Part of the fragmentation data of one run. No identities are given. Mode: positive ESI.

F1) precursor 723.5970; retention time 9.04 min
Mass|I
85.100|1.00
113.131|0.55
133.099|0.46
139.103|0.40
183.206|0.78
233.172|0.48
241.255|0.80
271.266|0.46
299.288|0.73
311.280|0.59
663.463|0.49
685.464|0.59
720.519|0.46
721.515|0.57

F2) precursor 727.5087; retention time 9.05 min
Mass|I
117.092|0.03
173.151|0.02
214.156|0.02
299.294|0.04
330.232|0.03
705.993|0.02
714.381|0.02
724.495|0.05
724.582|0.04
724.979|0.03
725.033|0.04
725.508|0.09
725.998|0.03
727.507|1.00

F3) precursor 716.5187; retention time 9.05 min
Mass|I
115.110|0.32
173.152|0.42
175.129|0.17
185.134|0.15
214.156|0.53
231.197|0.15
243.184|0.48
272.193|0.36
309.279|0.24
429.275|0.15
713.482|0.21
714.290|0.14
714.471|1.00
714.975|0.97

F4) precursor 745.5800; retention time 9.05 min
Mass|I
251.203|0.03
299.261|0.03
309.282|0.05
455.371|0.03
681.495|0.03
689.111|0.04
689.411|0.04
741.574|0.04
741.991|0.03
742.517|0.05
742.576|0.04
743.553|0.15
743.989|0.03
745.581|1.00

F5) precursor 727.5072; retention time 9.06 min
Mass|I
115.108|0.02
185.132|0.02
214.152|0.02
301.722|0.01
307.269|0.02
309.278|0.02
471.267|0.02
705.556|0.01
723.463|0.02
724.489|0.04
725.028|0.06
725.482|0.04
725.528|0.08
727.508|1.00

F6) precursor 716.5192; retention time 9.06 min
Mass|I
81.027|0.41
115.109|0.39
117.091|0.29
173.150|0.81
185.134|0.57
214.153|0.76
231.195|0.28
243.177|0.74
272.197|0.34
301.216|0.23
713.562|0.26
714.471|0.80
714.977|1.00
716.518|0.25

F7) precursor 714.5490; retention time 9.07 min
Mass|I
81.031|0.48
115.108|0.22
117.088|0.27
173.152|0.20
185.135|0.43
214.154|1.00
231.199|0.18
243.175|0.58
272.200|0.25
289.240|0.17
301.215|0.30
330.740|0.21
711.538|0.21
712.467|0.18

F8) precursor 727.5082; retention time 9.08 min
Mass|I
81.029|0.01
115.111|0.01
173.157|0.02
175.132|0.01
241.251|0.01
272.198|0.01
301.214|0.01
309.283|0.01
359.258|0.02
724.479|0.02
724.575|0.01
725.031|0.07
725.538|0.03
727.508|1.00

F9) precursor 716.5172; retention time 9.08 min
Mass|I
81.028|0.27
115.111|0.88
117.088|0.31
173.154|1.00
175.133|0.29
185.134|0.61
214.155|0.72
243.175|0.75
272.198|0.22
272.697|0.21
301.216|0.24
301.719|0.21
714.473|0.71
714.978|0.47

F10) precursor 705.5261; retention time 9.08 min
Mass|I
115.109|1.00
117.090|0.75
173.152|0.45
175.133|0.66
231.200|0.20
233.176|0.57
244.296|0.13
291.218|0.44
309.277|0.15
349.264|0.13
523.385|0.16
702.469|0.44
703.502|0.39
703.971|0.21

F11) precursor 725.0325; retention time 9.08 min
Mass|I
115.109|0.25
117.088|0.31
173.152|0.39
175.129|0.31
183.211|0.34
297.285|0.25
309.280|0.48
323.073|0.28
365.288|0.23
721.480|0.28
722.487|0.51
722.964|0.48
723.486|1.00
725.031|0.44

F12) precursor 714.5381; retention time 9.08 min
Mass|I
81.029|0.22
115.108|0.34
117.089|0.31
173.154|0.72
175.131|0.27
185.135|0.44
214.155|1.00
233.178|0.15
243.175|0.62
272.198|0.42
301.212|0.20
330.240|0.23
371.234|0.15
429.284|0.21

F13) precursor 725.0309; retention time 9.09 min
Mass|I
185.129|0.34
297.279|0.27
309.284|0.40
421.368|0.26
554.402|0.31
666.481|0.31
685.449|0.34
721.480|0.29
722.045|0.33
722.180|0.30
722.473|0.44
722.981|0.66
723.489|0.76
725.025|1.00

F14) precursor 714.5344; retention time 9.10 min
Mass|I
81.029|0.31
115.110|0.42
117.089|0.37
173.153|0.74
185.136|0.44
214.154|1.00
231.193|0.18
243.175|0.83
272.198|0.46
301.217|0.17
330.239|0.14
347.273|0.13
429.284|0.16
712.992|0.13

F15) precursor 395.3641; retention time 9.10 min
Mass|I
133.083|0.50
133.102|1.00
135.115|0.53
145.101|0.82
147.118|1.00
187.147|0.47
189.160|0.42
201.157|0.50
227.091|0.52
227.179|0.43
276.284|0.45
331.301|0.57
393.195|1.00
393.257|0.57

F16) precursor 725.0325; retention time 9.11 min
Mass|I
115.105|0.16
214.157|0.50
272.202|0.18
330.244|0.19
467.347|0.14
677.437|0.13
709.578|0.15
721.490|0.27
721.562|0.16
721.974|0.26
722.575|0.23
722.988|0.31
723.489|0.71
725.033|1.00

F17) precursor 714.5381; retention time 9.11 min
Mass|I
81.029|0.46
115.109|0.80
117.089|0.22
173.154|0.61
185.133|0.35
214.156|1.00
231.195|0.14
233.172|0.17
243.175|0.55
272.199|0.32
301.220|0.17
371.238|0.17
712.483|0.17
712.993|0.16

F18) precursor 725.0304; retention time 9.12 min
Mass|I
81.032|0.15
115.113|0.17
117.088|0.24
173.151|0.35
214.157|0.53
231.200|0.16
243.175|0.26
272.199|0.15
301.212|0.23
717.493|0.15
721.992|0.20
722.552|0.18
723.482|0.43
725.033|1.00

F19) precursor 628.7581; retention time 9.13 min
Mass|I
164.077|0.08
188.152|0.08
190.905|0.23
214.139|0.08
215.145|0.08
232.182|0.09
247.829|0.08
333.947|0.15
439.226|0.08
561.477|0.12
625.431|0.12
626.381|0.09
626.925|0.19
628.760|1.00

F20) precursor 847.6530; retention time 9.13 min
Mass|I
693.461|0.05
728.011|0.06
735.497|0.05
759.523|0.12
827.585|0.06
843.573|0.06
844.054|0.15
844.559|0.18
845.005|0.05
845.067|0.09
845.496|0.08
845.572|0.11
845.635|0.27
847.650|1.00

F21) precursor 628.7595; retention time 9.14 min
Mass|I
85.063|0.04
117.084|0.05
190.900|0.09
214.139|0.07
245.173|0.04
307.268|0.07
319.185|0.04
345.171|0.04
559.506|0.04
611.801|0.04
625.412|0.08
625.442|0.08
626.422|0.05
628.759|1.00

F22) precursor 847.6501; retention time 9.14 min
Mass|I
139.073|0.07
233.178|0.06
249.072|0.06
277.215|0.06
307.264|0.06
309.283|0.07
469.085|0.06
745.033|0.06
765.029|0.07
834.492|0.06
844.083|0.07
844.545|0.14
845.626|0.13
847.650|1.00

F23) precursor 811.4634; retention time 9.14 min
Mass|I
195.149|0.07
309.272|0.10
727.508|1.00
728.013|0.59
728.518|0.28
729.006|0.11
736.443|0.08
806.077|0.06
807.482|0.07
807.540|0.09
808.547|0.16
809.412|0.07
809.547|0.08
809.594|0.08

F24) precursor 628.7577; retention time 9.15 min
Mass|I
101.094|0.06
186.130|0.14
204.142|0.06
214.161|0.08
235.149|0.06
367.287|0.07
409.277|0.07
476.263|0.07
479.003|0.06
480.406|0.07
625.353|0.06
626.318|0.07
626.412|0.18
628.763|1.00

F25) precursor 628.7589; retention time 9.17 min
Mass|I
83.083|0.07
115.115|0.05
243.134|0.06
247.228|0.05
247.824|0.05
256.162|0.05
267.174|0.06
275.096|0.05
301.201|0.07
503.320|0.06
625.030|0.06
625.273|0.05
626.428|0.07
628.758|1.00

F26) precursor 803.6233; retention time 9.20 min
Mass|I
99.077|0.05
155.093|0.07
215.145|0.05
281.189|0.05
302.206|0.05
309.279|0.13
659.893|0.06
721.493|0.08
750.124|0.06
800.518|0.10
801.006|0.08
801.518|0.11
801.609|0.34
803.627|1.00

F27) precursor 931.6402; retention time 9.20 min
Mass|I
165.092|0.07
309.282|0.10
468.292|0.07
782.048|0.07
845.561|0.09
847.571|0.09
849.572|0.09
911.945|0.07
927.617|0.09
927.924|0.08
928.662|0.09
929.202|0.10
929.651|0.24
931.649|1.00

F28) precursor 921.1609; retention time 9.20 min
Mass|I
99.079|0.22
175.129|0.42
273.190|0.32
293.199|0.23
301.201|0.23
321.925|0.25
567.943|0.22
675.970|0.23
916.623|0.56
917.114|0.63
917.633|1.00
918.135|0.78
918.636|0.31
919.616|0.62

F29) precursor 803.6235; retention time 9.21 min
Mass|I
297.282|0.06
307.264|0.10
309.273|0.08
716.472|0.05
723.482|0.06
793.730|0.07
799.516|0.09
799.637|0.05
800.026|0.05
800.529|0.13
800.589|0.07
801.609|0.33
802.053|0.06
803.626|1.00

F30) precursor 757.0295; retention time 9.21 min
Mass|I
261.186|0.06
270.053|0.08
283.257|0.06
325.270|0.07
329.940|0.07
469.283|0.09
726.738|0.08
740.517|0.06
753.479|0.10
754.004|0.07
754.554|0.12
754.678|0.06
755.521|0.21
757.032|1.00

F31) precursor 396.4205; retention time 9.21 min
Mass|I
83.083|0.07
95.084|0.13
97.100|0.07
107.079|0.10
111.119|0.07
121.102|0.08
131.071|0.10
145.096|0.11
161.122|0.07
171.061|0.08
183.064|0.07
279.088|0.11
394.215|0.08
396.418|1.00

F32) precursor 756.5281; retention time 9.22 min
Mass|I
118.095|0.06
175.151|0.06
289.138|0.05
305.153|0.05
310.281|0.06
368.193|0.05
716.809|0.05
753.407|0.06
753.500|0.12
753.551|0.10
754.015|0.09
754.049|0.17
754.544|0.20
756.528|1.00

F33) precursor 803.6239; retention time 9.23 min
Mass|I
215.151|0.03
307.243|0.04
307.275|0.04
309.278|0.09
371.242|0.05
393.224|0.03
755.528|0.04
799.633|0.08
800.531|0.04
801.047|0.04
801.540|0.08
801.610|0.17
802.040|0.06
803.623|1.00

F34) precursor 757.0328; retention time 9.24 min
Mass|I
177.108|0.05
214.154|0.04
309.275|0.04
753.500|0.09
753.582|0.06
753.766|0.03
754.048|0.05
754.500|0.07
754.557|0.08
755.047|0.06
755.400|0.03
755.456|0.05
755.526|0.08
757.031|1.00

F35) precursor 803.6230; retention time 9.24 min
Mass|I
175.134|0.04
185.120|0.04
283.264|0.04
284.266|0.04
371.240|0.04
715.987|0.06
716.461|0.04
766.276|0.05
799.616|0.05
800.613|0.05
801.393|0.05
801.599|0.15
802.044|0.08
803.624|1.00

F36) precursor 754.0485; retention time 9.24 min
Mass|I
89.057|0.73
115.110|0.39
173.152|0.24
197.149|0.24
326.278|0.26
568.736|0.26
621.426|0.31
641.914|0.25
746.558|0.28
751.513|0.43
751.568|0.35
751.995|0.28
752.034|0.36
754.043|1.00

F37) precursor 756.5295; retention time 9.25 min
Mass|I
133.085|0.02
262.197|0.02
272.198|0.01
301.222|0.02
307.269|0.02
311.290|0.01
753.449|0.02
753.559|0.03
753.586|0.03
754.045|0.05
754.502|0.05
754.554|0.09
755.020|0.02
756.529|1.00

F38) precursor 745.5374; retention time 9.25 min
Mass|I
81.029|0.26
115.110|0.39
117.090|0.23
173.152|0.85
185.132|0.49
214.154|1.00
231.200|0.25
233.172|0.17
243.175|0.84
272.197|0.57
309.276|0.16
313.200|0.15
369.260|0.16
742.012|0.20

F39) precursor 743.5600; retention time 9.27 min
Mass|I
81.029|0.38
115.108|0.33
117.088|0.12
173.153|0.75
174.154|0.15
185.133|0.49
214.155|1.00
231.192|0.20
233.176|0.17
243.176|0.73
272.197|0.31
301.213|0.15
301.718|0.13
741.517|0.37

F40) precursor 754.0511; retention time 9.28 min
Mass|I
87.042|0.17
115.111|0.19
173.155|0.26
249.037|0.18
301.215|0.22
307.263|0.21
309.278|0.34
311.297|0.35
312.309|0.18
659.484|0.19
749.713|0.24
750.488|0.19
751.489|0.26
754.051|1.00

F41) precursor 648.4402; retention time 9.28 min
Mass|I
155.099|0.28
179.084|0.29
223.136|0.28
264.272|0.32
267.178|0.36
279.165|0.33
362.260|0.34
479.311|0.32
532.286|0.29
533.102|0.30
645.469|0.82
645.955|0.32
646.919|0.35
648.439|1.00

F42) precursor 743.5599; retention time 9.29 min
Mass|I
81.028|0.28
115.110|0.71
117.089|0.20
173.152|0.62
185.132|0.35
214.154|1.00
231.194|0.26
243.176|0.50
272.195|0.42
301.215|0.29
301.724|0.16
330.243|0.18
741.511|0.29
741.999|0.21

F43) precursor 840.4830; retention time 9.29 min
Mass|I
166.138|0.06
175.127|0.06
307.274|0.07
309.271|0.10
311.291|0.06
576.333|0.06
756.533|1.00
757.035|0.77
757.532|0.25
758.039|0.16
760.981|0.08
836.554|0.10
837.596|0.12
838.565|0.12

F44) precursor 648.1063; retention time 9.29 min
Mass|I
221.150|0.10
229.145|0.15
260.244|0.10
265.279|0.12
289.098|0.13
477.256|0.11
550.476|0.12
630.484|0.12
644.944|0.15
645.432|0.12
645.508|0.10
645.946|0.14
646.453|0.11
648.107|1.00

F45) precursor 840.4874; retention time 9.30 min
Mass|I
660.478|0.07
673.497|0.08
720.998|0.06
756.529|1.00
757.033|0.78
757.536|0.37
758.036|0.26
758.539|0.14
759.511|0.12
760.502|0.15
797.051|0.07
836.192|0.07
837.055|0.11
838.036|0.09

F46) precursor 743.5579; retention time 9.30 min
Mass|I
81.028|0.37
115.110|0.78
117.088|0.35
173.153|0.77
185.134|0.35
214.154|1.00
231.196|0.28
233.174|0.29
243.176|0.55
272.195|0.38
301.217|0.27
741.504|0.16
741.551|0.19
742.009|0.19

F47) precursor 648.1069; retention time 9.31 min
Mass|I
117.088|0.10
225.109|0.08
227.810|0.08
229.143|0.10
264.266|0.18
266.846|0.08
302.205|0.10
305.886|0.08
309.275|0.12
401.160|0.09
644.454|0.14
645.457|0.11
646.442|0.12
648.106|1.00

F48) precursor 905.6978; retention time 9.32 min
Mass|I
149.104|0.07
335.256|0.06
726.340|0.07
737.883|0.08
805.578|0.08
869.191|0.06
872.213|0.09
901.585|0.09
902.623|0.09
903.574|0.08
903.630|0.06
903.686|0.11
904.133|0.12
905.691|1.00

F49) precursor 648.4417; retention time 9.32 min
Mass|I
99.114|0.06
117.088|0.09
175.133|0.07
185.117|0.06
215.140|0.08
261.146|0.10
403.177|0.07
535.063|0.08
644.284|0.07
645.403|0.07
645.449|0.16
645.500|0.15
646.458|0.10
648.440|1.00

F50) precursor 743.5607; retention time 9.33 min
Mass|I
81.030|0.24
101.092|0.14
115.110|0.53
117.090|0.14
173.153|0.75
185.134|0.41
214.155|1.00
231.198|0.28
233.178|0.20
243.177|0.66
272.199|0.36
301.218|0.26
429.284|0.14
741.503|0.22

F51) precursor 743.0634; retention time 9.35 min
Mass|I
81.028|0.31
115.109|0.42
117.091|0.34
173.151|0.72
185.133|0.35
214.154|1.00
231.196|0.18
233.174|0.23
243.177|0.48
272.197|0.44
301.217|0.18
330.235|0.21
369.255|0.16
741.498|0.30

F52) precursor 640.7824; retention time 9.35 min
Mass|I
81.029|0.29
99.079|0.21
117.089|0.34
175.131|0.18
186.121|0.28
233.175|0.27
244.163|0.23
247.154|0.24
247.832|0.23
637.457|0.25
638.092|0.60
638.426|1.00
638.756|0.37
639.093|0.24

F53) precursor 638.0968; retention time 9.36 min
Mass|I
99.062|0.22
115.073|0.20
117.089|0.31
137.108|0.24
166.120|0.19
186.126|0.25
214.136|0.31
447.296|0.19
563.376|0.26
576.509|0.19
634.448|0.23
635.433|0.52
636.534|0.52
638.089|1.00

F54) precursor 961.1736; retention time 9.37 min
Mass|I
117.093|0.08
159.117|0.09
568.039|0.09
793.537|0.08
876.575|0.08
930.461|0.10
944.426|0.09
956.592|0.08
958.187|0.10
958.614|0.15
958.694|0.27
959.496|0.07
959.661|0.30
961.171|1.00

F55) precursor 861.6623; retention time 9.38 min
Mass|I
138.064|0.11
195.149|0.15
233.172|0.12
311.296|0.10
803.220|0.19
803.544|0.22
819.460|0.11
858.066|0.14
858.526|0.12
859.091|0.15
859.539|0.11
859.647|0.40
860.054|0.11
861.674|1.00

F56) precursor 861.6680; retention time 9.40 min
Mass|I
171.060|0.05
261.059|0.05
307.262|0.05
309.275|0.05
602.471|0.06
693.401|0.06
699.491|0.06
812.553|0.07
842.052|0.07
858.058|0.06
859.565|0.07
859.651|0.18
860.097|0.06
861.667|1.00

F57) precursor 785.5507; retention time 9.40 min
Mass|I
173.153|0.08
186.129|0.06
224.165|0.05
254.180|0.10
309.280|0.06
317.897|0.06
646.915|0.07
745.656|0.05
781.510|0.12
782.372|0.07
782.529|0.15
783.034|0.10
783.571|0.21
785.549|1.00

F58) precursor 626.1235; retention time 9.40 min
Mass|I
175.132|0.02
227.924|0.02
287.944|0.02
311.949|0.02
331.953|0.03
413.979|0.02
476.999|0.03
477.986|0.03
478.988|0.02
541.009|0.05
559.026|0.03
622.026|0.14
623.032|1.00
624.034|0.19

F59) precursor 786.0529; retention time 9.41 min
Mass|I
117.089|0.12
175.136|0.09
215.139|0.07
323.265|0.06
497.227|0.05
505.353|0.05
782.048|0.14
782.278|0.07
782.536|0.19
783.066|0.11
783.553|0.08
783.612|0.05
784.543|0.31
786.050|1.00

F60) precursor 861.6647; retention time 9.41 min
Mass|I
309.279|0.10
389.265|0.05
427.236|0.06
561.380|0.08
609.382|0.08
745.857|0.06
785.581|0.07
803.226|0.09
812.573|0.08
858.584|0.06
859.088|0.12
859.570|0.11
859.650|0.34
861.667|1.00
